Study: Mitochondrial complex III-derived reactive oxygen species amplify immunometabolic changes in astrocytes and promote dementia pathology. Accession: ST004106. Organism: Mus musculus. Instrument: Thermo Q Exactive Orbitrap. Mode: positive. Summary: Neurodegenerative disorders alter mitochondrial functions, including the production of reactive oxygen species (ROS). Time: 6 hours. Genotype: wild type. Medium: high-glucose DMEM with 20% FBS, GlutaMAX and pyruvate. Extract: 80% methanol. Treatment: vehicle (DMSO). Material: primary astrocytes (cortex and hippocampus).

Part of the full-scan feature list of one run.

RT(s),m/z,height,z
403,540.196,3.7e5,1
403,248.076,3.6e5,1
403,270.058,2.7e5,1
403,175.119,2.6e5,-
403,250.050,1.9e5,-
403,562.176,1.3e5,1
403,727.242,1.2e5,1
403,540.686,1.1e5,1
403,529.197,1.1e5,2
403,107.049,1.1e5,-
403,121.078,1.0e5,-
403,148.076,9.4e4,-
403,353.133,8.8e4,-
403,77.038,8.6e4,-
403,435.673,8.4e4,2
403,91.054,8.0e4,-
403,375.115,6.9e4,-
403,622.185,6.7e4,-
403,471.145,6.5e4,-
403,623.188,5.7e4,-
403,185.165,4.4e4,-
403,399.717,4.3e4,2
403,624.164,3.9e4,-
403,451.110,3.8e4,-
403,620.192,3.6e4,-
404,76.076,2.9e5,-
404,158.165,7.2e4,-
404,308.098,6.8e4,-
404,414.099,5.8e4,-
404,618.213,5.0e4,-
404,513.105,4.5e4,-
404,171.095,3.8e4,-
406,166.070,6.1e4,-
406,166.114,4.7e4,-
406,327.059,4.2e4,-
406,372.088,3.4e4,-
407,148.097,2.0e5,-
407,245.149,8.2e4,-
407,266.087,6.9e4,-
407,166.063,5.6e4,-
